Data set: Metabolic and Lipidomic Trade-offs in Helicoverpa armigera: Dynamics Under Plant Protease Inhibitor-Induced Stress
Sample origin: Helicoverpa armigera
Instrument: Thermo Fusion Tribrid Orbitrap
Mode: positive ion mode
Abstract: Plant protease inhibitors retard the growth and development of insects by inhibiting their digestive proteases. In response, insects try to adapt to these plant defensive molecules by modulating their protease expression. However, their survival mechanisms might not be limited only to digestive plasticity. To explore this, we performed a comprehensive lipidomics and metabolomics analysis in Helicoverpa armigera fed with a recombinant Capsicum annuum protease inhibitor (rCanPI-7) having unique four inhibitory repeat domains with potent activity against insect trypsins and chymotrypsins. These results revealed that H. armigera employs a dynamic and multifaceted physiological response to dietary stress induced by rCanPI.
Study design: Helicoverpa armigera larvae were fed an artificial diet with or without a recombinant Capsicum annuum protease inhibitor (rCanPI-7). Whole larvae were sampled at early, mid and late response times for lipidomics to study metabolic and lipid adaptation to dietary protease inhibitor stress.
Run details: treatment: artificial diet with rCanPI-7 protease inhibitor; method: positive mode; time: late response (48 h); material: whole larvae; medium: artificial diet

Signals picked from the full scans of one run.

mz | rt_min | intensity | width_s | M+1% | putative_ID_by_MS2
476.274 | 1.73 | 8.9e7 | 15 | 27 | C23H43NO7P+
541.306 | 1.73 | 4.0e6 | 22 | - |
951.541 | 1.73 | 3.8e6 | 13 | 48 |
518.300 | 1.73 | 2.7e6 | 13 | 27 |
498.256 | 1.73 | 2.3e6 | 20 | 26 | C23H42NO7P [M+Na]+
1015.569 | 1.73 | 1.3e6 | 15 | 57 |
468.305 | 1.79 | 1.3e7 | 13 | 25 | C22H47NO7P+
258.277 | 1.79 | 3.1e6 | 13 | 20 |
856.562 | 1.79 | 2.9e6 | 11 | 44 |
540.302 | 1.82 | 1.4e7 | 22 | - |
407.288 | 1.82 | 4.4e6 | 13 | 28 | FA 18:3 amide of glutamine, C23H38N2O4 [M+H]+
478.318 | 1.82 | 1.5e6 | 13 | 41 |
506.321 | 1.85 | 4.3e6 | 13 | 29 |
480.305 | 1.85 | 2.3e6 | 13 | 26 |
357.272 | 1.89 | 6.9e6 | 11 | 22 | Gln-C14:0, C19H36N2O4 [M+H]+
379.254 | 1.89 | 2.1e6 | 11 | 26 |
344.277 | 1.89 | 1.5e6 | 20 | 21 |
300.288 | 1.95 | 1.9e6 | 11 | 18 |
494.321 | 1.98 | 5.9e7 | 15 | 26 |
516.303 | 1.98 | 6.0e6 | 13 | 25 |
353.266 | 1.98 | 2.2e6 | 19 | 25 |
532.277 | 1.98 | 1.6e6 | 11 | 27 |
393.258 | 2.01 | 2.2e6 | 17 | 23 |
452.274 | 2.04 | 2.3e6 | 18 | 23 | C21H43NO7P+
309.240 | 2.04 | 2.2e6 | 24 | - | C19H33O3+
277.214 | 2.07 | 6.4e6 | 13 | 20 |
316.319 | 2.07 | 3.6e6 | 26 | 21 | C19H42NO2+
365.206 | 2.07 | 1.3e6 | 15 | 20 |
351.248 | 2.10 | 6.1e6 | 9 | 19 |
317.206 | 2.10 | 4.2e6 | 9 | 22 |
349.232 | 2.10 | 3.7e6 | 13 | 20 |
295.225 | 2.10 | 2.9e6 | 13 | 20 | C18H31O3+
311.256 | 2.10 | 2.2e6 | 13 | 22 | C19H35O3+
279.230 | 2.10 | 1.7e6 | 13 | 20 |
485.286 | 2.13 | 2.0e6 | 9 | 32 | C29H41O6+
502.313 | 2.13 | 1.4e6 | 9 | 33 | C29H44NO6+
836.536 | 2.16 | 3.2e6 | 5 | - |
542.318 | 2.19 | 2.9e7 | 7 | 28 | C26H50NO7P [M+Na]+
1061.647 | 2.19 | 1.3e7 | 5 | 54 |
558.292 | 2.19 | 6.0e6 | 7 | 17 |
